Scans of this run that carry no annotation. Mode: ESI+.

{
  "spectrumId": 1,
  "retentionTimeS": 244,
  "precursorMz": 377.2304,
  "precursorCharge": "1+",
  "mass_to_charge": [81.0705, 95.0860, 107.0857, 145.1017, 147.1160, 237.1656, 251.1792, 305.2108, 325.6506, 345.8226, 350.1878, 358.2053, 359.2209, 377.2301],
  "ab": [73, 86, 58, 53, 58, 66, 78, 98, 60, 60, 53, 72, 97, 999]
}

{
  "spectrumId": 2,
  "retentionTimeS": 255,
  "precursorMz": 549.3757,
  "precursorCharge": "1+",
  "mass_to_charge": [51.0598, 58.9355, 133.1020, 363.2492, 525.0021, 549.3817],
  "ab": [36, 39, 49, 72, 54, 999]
}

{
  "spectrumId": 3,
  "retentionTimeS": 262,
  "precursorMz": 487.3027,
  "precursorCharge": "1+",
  "mass_to_charge": [95.0856, 105.0705, 109.1011, 114.9777, 121.1010, 173.1324, 265.1966, 331.8090, 334.8672, 340.0943, 355.1900, 469.2944, 472.2445, 487.2993],
  "ab": [76, 80, 63, 67, 91, 75, 62, 68, 81, 69, 126, 108, 67, 999]
}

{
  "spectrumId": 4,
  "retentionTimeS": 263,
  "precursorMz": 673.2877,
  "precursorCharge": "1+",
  "mass_to_charge": [126.0919, 180.1017, 181.1055, 253.7192, 299.1382, 305.1848, 381.1110, 382.1144, 425.3875, 435.1869, 611.0154],
  "ab": [39, 924, 38, 28, 39, 88, 999, 119, 31, 31, 32]
}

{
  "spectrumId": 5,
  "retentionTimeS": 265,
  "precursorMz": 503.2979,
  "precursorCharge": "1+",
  "mass_to_charge": [81.0704, 93.0703, 107.0856, 109.1014, 121.1020, 148.0607, 149.0963, 158.1975, 180.1013, 233.1398, 328.8900, 337.2505, 416.8591],
  "ab": [538, 503, 602, 765, 833, 757, 667, 610, 672, 627, 649, 999, 618]
}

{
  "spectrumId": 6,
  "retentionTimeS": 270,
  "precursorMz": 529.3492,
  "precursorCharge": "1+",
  "mass_to_charge": [150.0920, 180.0884, 219.1020, 275.1741, 295.1941, 303.1551, 331.1311, 345.2387, 349.1412, 361.2354, 429.2937, 445.2929, 511.3458, 529.3564],
  "ab": [38, 34, 69, 47, 34, 37, 35, 71, 52, 117, 38, 45, 62, 999]
}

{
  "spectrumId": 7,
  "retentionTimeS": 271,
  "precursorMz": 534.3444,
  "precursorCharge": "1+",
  "mass_to_charge": [326.2105, 344.2220, 362.2323, 363.2352, 465.2516, 534.3377],
  "ab": [41, 217, 999, 107, 24, 89]
}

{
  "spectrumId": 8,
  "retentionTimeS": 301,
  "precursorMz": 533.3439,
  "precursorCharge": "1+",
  "mass_to_charge": [84.9113, 88.8670, 474.4161, 504.8055, 515.3373, 533.3391],
  "ab": [55, 47, 56, 62, 85, 999]
}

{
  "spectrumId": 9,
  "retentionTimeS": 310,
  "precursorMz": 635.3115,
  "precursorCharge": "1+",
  "mass_to_charge": [224.0590, 242.0697, 331.1354, 343.1403, 349.1430, 350.1470, 367.1538, 372.1584, 385.1425, 456.2177, 462.3208, 463.3247, 510.2282, 635.3163],
  "ab": [181, 116, 140, 45, 999, 78, 478, 47, 83, 105, 150, 87, 209, 64]
}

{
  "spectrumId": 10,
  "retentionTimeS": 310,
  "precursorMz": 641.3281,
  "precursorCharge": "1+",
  "mass_to_charge": [212.0654, 224.0655, 225.0681, 315.1671, 337.1494, 338.1522, 349.1495, 355.1587, 641.3267],
  "ab": [395, 999, 29, 178, 752, 56, 133, 27, 55]
}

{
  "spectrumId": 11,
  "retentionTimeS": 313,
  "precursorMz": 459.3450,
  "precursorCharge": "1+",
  "mass_to_charge": [69.0704, 81.0704, 95.0858, 107.0857, 119.0856, 123.1166, 129.0909, 133.1010, 145.1004, 147.1167, 159.1168, 161.1324, 173.1320, 441.3362],
  "ab": [223, 378, 294, 560, 219, 281, 271, 342, 250, 216, 386, 312, 218, 999]
}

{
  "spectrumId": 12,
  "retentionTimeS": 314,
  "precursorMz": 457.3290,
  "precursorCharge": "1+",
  "mass_to_charge": [81.0704, 93.0705, 95.0859, 107.0859, 109.1010, 121.1011, 133.1010, 147.1166, 161.1322, 415.2754, 416.2818, 439.2443, 439.3168, 457.3307],
  "ab": [121, 98, 125, 97, 125, 115, 130, 100, 108, 157, 96, 102, 96, 999]
}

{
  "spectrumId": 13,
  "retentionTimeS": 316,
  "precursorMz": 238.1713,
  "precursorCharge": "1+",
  "mass_to_charge": [56.9655, 81.0703, 95.0860, 107.0857, 143.0848, 167.0855, 181.1006, 196.0932, 206.1130, 215.1190, 223.1479, 224.1243, 224.1514, 238.1712],
  "ab": [67, 36, 32, 29, 25, 27, 23, 23, 40, 170, 999, 122, 65, 775]
}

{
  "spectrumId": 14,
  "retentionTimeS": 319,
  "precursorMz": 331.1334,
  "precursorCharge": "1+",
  "mass_to_charge": [73.0655, 107.0857, 109.1015, 147.1164, 159.1173, 193.1217, 253.1948, 267.1731, 283.1300, 284.1344, 285.1838, 299.2006, 313.1796, 331.1333],
  "ab": [36, 25, 24, 43, 27, 26, 46, 35, 999, 76, 81, 43, 39, 460]
}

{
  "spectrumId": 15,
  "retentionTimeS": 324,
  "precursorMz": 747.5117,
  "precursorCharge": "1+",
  "mass_to_charge": [69.9093, 73.9851, 337.2024, 355.2145, 356.2185, 357.2020, 373.2254, 374.2270, 396.2455, 402.0557, 402.7517, 412.9553, 413.2656],
  "ab": [48, 44, 85, 543, 125, 384, 999, 282, 70, 56, 76, 56, 234]
}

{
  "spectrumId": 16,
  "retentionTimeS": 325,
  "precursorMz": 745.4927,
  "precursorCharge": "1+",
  "mass_to_charge": [193.0282, 308.2226, 319.1965, 337.2046, 339.2515, 355.2155, 356.2176, 373.2255, 374.2287, 396.2414, 413.2653, 446.7075, 623.9632, 745.4828],
  "ab": [29, 23, 44, 126, 37, 540, 48, 999, 98, 53, 85, 24, 32, 45]
}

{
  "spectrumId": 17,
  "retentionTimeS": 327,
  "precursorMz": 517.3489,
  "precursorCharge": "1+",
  "mass_to_charge": [65.8813, 131.9262, 171.1150, 188.0707, 196.0269, 263.8060, 285.1823, 315.1926, 499.3441, 517.3463],
  "ab": [35, 41, 55, 51, 44, 46, 54, 83, 81, 999]
}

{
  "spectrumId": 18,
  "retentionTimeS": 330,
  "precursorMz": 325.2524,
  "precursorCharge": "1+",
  "mass_to_charge": [93.0701, 105.0698, 107.0858, 109.1013, 145.1013, 147.1167, 159.1167, 161.1322, 165.1276, 199.1477, 215.1794, 255.2111, 307.2411, 325.2500],
  "ab": [73, 116, 72, 108, 327, 740, 76, 111, 78, 126, 84, 71, 261, 999]
}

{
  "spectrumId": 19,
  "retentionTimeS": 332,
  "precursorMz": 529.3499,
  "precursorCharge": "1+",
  "mass_to_charge": [87.0061, 140.0682, 209.9507, 361.2330, 377.2260, 475.9731, 493.3284, 511.3407, 529.3552],
  "ab": [52, 120, 61, 60, 70, 61, 67, 161, 999]
}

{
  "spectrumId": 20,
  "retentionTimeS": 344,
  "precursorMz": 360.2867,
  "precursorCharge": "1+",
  "mass_to_charge": [81.0704, 95.0859, 96.0893, 107.0858, 109.1013, 110.1047, 135.1167, 136.1201, 148.1200, 150.1358, 162.1357, 216.1827, 249.1749, 360.2879],
  "ab": [573, 584, 425, 390, 527, 449, 408, 459, 367, 374, 401, 378, 370, 999]
}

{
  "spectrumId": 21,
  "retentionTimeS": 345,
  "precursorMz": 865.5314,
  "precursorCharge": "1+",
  "mass_to_charge": [72.0427, 80.9484, 118.8614, 348.1339, 437.2635, 440.4861, 473.2397, 473.3081, 474.2446, 672.2880],
  "ab": [22, 999, 21, 22, 197, 23, 461, 23, 39, 24]
}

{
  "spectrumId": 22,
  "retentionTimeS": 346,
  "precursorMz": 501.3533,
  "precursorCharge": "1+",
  "mass_to_charge": [107.9671, 187.1112, 264.2678, 278.0798, 416.2848, 501.3589],
  "ab": [999, 64, 156, 68, 90, 900]
}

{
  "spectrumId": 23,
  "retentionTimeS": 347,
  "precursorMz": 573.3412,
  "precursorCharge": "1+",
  "mass_to_charge": [146.0574, 148.0733, 202.0837, 203.0870, 281.1629, 283.1773, 315.1675, 316.1709, 327.1674, 328.1707, 448.2552, 573.3421],
  "ab": [208, 249, 999, 40, 46, 25, 696, 69, 400, 41, 21, 138]
}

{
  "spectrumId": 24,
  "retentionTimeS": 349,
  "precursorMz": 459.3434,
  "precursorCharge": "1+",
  "mass_to_charge": [69.0705, 81.8848, 107.0857, 149.0964, 165.0909, 296.3603, 383.2149, 413.8573, 442.3435, 459.3442],
  "ab": [77, 80, 102, 220, 228, 68, 137, 79, 80, 999]
}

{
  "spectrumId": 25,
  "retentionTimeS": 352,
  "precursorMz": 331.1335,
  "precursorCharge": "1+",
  "mass_to_charge": [107.0858, 121.1023, 129.1062, 133.1010, 147.1166, 149.0970, 162.9158, 202.1241, 267.1746, 284.2007, 285.1858, 309.9763, 319.0140, 331.1338],
  "ab": [78, 50, 54, 62, 55, 60, 54, 87, 75, 114, 67, 57, 54, 999]
}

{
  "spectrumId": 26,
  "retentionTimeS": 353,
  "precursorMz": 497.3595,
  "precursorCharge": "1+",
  "mass_to_charge": [91.1277, 191.1037, 329.2448, 335.6986, 361.1745, 451.1837, 452.7523, 458.4160, 463.5376, 497.3650],
  "ab": [56, 78, 174, 55, 100, 58, 54, 62, 61, 999]
}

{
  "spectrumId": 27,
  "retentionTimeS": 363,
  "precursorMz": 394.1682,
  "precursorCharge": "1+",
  "mass_to_charge": [56.9653, 59.9016, 71.0852, 77.8809, 80.9484, 143.0013, 145.9894, 161.0120, 163.0177, 179.0235, 353.1426, 371.1540, 389.1630, 390.1688],
  "ab": [46, 48, 48, 43, 54, 95, 53, 208, 63, 91, 104, 124, 999, 94]
}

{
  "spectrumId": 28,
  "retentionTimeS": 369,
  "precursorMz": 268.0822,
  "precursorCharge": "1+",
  "mass_to_charge": [57.0704, 101.8707, 171.1161, 209.0673, 211.0117, 212.0196, 224.8030, 235.1018, 253.0580, 268.0821],
  "ab": [41, 48, 47, 50, 108, 146, 56, 91, 53, 999]
}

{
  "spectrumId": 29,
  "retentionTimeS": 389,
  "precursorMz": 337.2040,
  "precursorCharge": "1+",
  "mass_to_charge": [50.8992, 56.9655, 75.9193, 81.8948, 119.9766, 134.9938, 145.1283, 205.9414, 235.1319, 259.1233, 319.1938, 320.2002, 337.2042],
  "ab": [21, 38, 22, 22, 23, 22, 27, 26, 26, 32, 460, 52, 999]
}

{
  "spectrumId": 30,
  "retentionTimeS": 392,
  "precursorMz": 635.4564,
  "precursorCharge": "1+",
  "mass_to_charge": [51.0550, 243.0899, 261.1007, 319.1945, 337.2047, 338.2083, 355.2154, 356.2177, 378.2313, 569.1168],
  "ab": [26, 171, 118, 257, 999, 98, 861, 54, 83, 37]
}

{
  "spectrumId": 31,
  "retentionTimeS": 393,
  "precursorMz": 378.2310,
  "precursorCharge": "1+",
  "mass_to_charge": [177.2306, 243.0911, 261.1010, 287.9845, 319.1941, 337.2046, 338.2081, 355.2154, 356.2189, 378.2328],
  "ab": [28, 150, 122, 36, 313, 999, 91, 738, 51, 55]
}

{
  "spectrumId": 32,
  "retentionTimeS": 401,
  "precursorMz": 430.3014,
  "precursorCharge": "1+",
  "mass_to_charge": [59.0759, 149.0962, 151.0753, 322.2688, 336.8654, 386.9588, 430.2993],
  "ab": [45, 177, 58, 59, 59, 52, 999]
}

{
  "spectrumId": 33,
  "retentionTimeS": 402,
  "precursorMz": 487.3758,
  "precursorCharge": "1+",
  "mass_to_charge": [80.9484, 165.0346, 183.2149, 276.0145, 487.3793],
  "ab": [332, 13, 13, 15, 999]
}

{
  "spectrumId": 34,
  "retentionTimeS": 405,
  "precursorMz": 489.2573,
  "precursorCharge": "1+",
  "mass_to_charge": [50.0537, 82.9456, 120.9830, 121.8737, 421.2672],
  "ab": [252, 405, 299, 274, 999]
}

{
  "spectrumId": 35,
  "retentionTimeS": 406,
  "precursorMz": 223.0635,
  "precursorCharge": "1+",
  "mass_to_charge": [71.9127, 81.0705, 84.9906, 91.0124, 93.0704, 95.0860, 108.0707, 109.1014, 135.0439, 149.1317, 163.1477, 187.1473, 205.1579, 223.0639],
  "ab": [275, 520, 290, 323, 466, 999, 294, 813, 347, 375, 725, 446, 362, 885]
}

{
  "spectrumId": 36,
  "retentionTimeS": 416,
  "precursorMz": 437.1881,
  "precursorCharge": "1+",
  "mass_to_charge": [266.0755, 303.0847, 305.0987, 307.1139, 308.1174, 309.1305, 325.1239, 373.1407, 391.1557, 396.1616, 414.1722, 415.1746, 432.1798, 437.1895],
  "ab": [73, 46, 95, 422, 45, 68, 73, 51, 72, 111, 999, 160, 49, 125]
}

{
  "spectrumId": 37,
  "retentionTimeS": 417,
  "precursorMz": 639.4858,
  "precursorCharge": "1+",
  "mass_to_charge": [321.2091, 339.2203, 340.2230, 357.1742, 357.2309, 358.2336, 362.2362, 375.1844, 375.2414, 380.2466, 393.1944, 394.1949, 639.4863],
  "ab": [251, 999, 91, 85, 732, 57, 21, 52, 99, 36, 206, 26, 51]
}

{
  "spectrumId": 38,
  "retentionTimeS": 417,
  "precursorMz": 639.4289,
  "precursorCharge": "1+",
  "mass_to_charge": [124.8960, 142.0068, 321.2096, 322.2115, 339.2202, 340.2224, 357.1743, 357.2309, 358.2370, 375.1853, 375.2403, 380.2482, 393.1949, 613.6506],
  "ab": [22, 23, 272, 30, 999, 90, 88, 764, 62, 83, 111, 39, 253, 26]
}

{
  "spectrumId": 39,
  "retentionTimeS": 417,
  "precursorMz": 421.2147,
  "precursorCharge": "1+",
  "mass_to_charge": [120.8961, 145.1015, 149.1324, 339.1636, 339.2204, 343.7879, 357.1759, 357.2307, 375.1836, 393.1945, 394.1985, 398.2013, 411.2057, 416.2083],
  "ab": [30, 24, 26, 43, 108, 25, 24, 88, 164, 999, 84, 46, 53, 115]
}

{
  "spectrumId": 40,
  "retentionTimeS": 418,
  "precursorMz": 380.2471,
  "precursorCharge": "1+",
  "mass_to_charge": [65.8975, 108.9930, 274.3219, 321.2103, 339.2207, 357.1761, 357.2306, 375.1861],
  "ab": [63, 63, 84, 331, 999, 343, 526, 335]
}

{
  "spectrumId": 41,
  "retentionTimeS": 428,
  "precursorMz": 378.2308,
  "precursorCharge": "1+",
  "mass_to_charge": [145.0069, 337.2039, 355.2148, 355.2568, 356.2173, 373.2253, 374.2278, 378.2310],
  "ab": [39, 288, 999, 60, 111, 270, 41, 61]
}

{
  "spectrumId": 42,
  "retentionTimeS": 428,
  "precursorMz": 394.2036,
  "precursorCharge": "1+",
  "mass_to_charge": [52.9932, 70.0020, 78.0381, 96.0991, 114.9873, 166.9719, 229.0910, 239.8420, 351.1614, 353.1773, 369.1734, 371.1878, 372.1913],
  "ab": [40, 44, 49, 46, 49, 55, 56, 54, 129, 180, 120, 999, 122]
}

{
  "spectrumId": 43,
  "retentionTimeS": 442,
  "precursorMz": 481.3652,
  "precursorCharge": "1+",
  "mass_to_charge": [54.9422, 191.1050, 292.2246, 313.2516, 326.7837, 329.2458, 380.2306, 481.3686],
  "ab": [20, 135, 33, 32, 29, 132, 25, 999]
}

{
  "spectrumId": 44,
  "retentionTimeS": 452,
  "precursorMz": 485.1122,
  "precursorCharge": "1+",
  "mass_to_charge": [74.0747, 239.1074, 342.2271, 482.1832, 485.1133],
  "ab": [46, 51, 48, 53, 999]
}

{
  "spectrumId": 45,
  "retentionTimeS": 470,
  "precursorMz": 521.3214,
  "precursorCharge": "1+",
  "mass_to_charge": [60.9469, 67.9363, 80.9485, 370.7692, 391.8983, 521.3214],
  "ab": [35, 38, 101, 40, 46, 999]
}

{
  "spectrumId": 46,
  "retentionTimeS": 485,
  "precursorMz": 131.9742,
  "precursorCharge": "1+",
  "mass_to_charge": [62.9298, 86.0970, 87.0046, 88.0048, 89.0025, 90.9038, 97.0100, 98.0078, 106.0152, 111.0205, 113.9640, 115.9645, 117.9596, 121.9661],
  "ab": [156, 70, 79, 766, 320, 242, 999, 392, 91, 109, 67, 230, 93, 152]
}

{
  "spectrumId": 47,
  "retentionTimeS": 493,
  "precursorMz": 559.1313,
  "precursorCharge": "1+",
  "mass_to_charge": [104.9723, 267.9687, 350.3057, 551.8210, 559.1317],
  "ab": [76, 75, 73, 103, 999]
}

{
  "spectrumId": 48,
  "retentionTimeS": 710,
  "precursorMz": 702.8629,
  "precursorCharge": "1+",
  "mass_to_charge": [83.9495, 90.9771, 113.0196, 126.9908, 158.9639, 160.0332, 162.1842, 166.0101, 179.9149, 226.9513, 227.1629, 231.0799, 294.9378, 362.9254],
  "ab": [49, 507, 58, 51, 485, 48, 48, 47, 50, 999, 55, 52, 66, 169]
}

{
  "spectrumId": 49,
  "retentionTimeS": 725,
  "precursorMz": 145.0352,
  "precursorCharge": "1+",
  "mass_to_charge": [56.9655, 62.9298, 84.9603, 97.0080, 102.9706, 103.9559, 120.9810, 121.9663, 122.0194, 134.0124, 140.0301, 145.0351],
  "ab": [25, 93, 389, 96, 115, 37, 75, 531, 999, 27, 24, 51]
}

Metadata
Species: Rattus norvegicus
MS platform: Q Exactive
Extract: methanol-water methanol-water (1:1)
Treatment: prebiotic diet (GOS and polydextrose)
Strain: Sprague Dawley
Time: time point 2
Method: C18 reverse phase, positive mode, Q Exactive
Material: feces
Latitude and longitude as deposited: 42.06 N, 87.67 W
Title: ONR Primary - Stool and Plasma
Tags: ONR, GNPS, Metabolomics, Rat, Feces, Blood
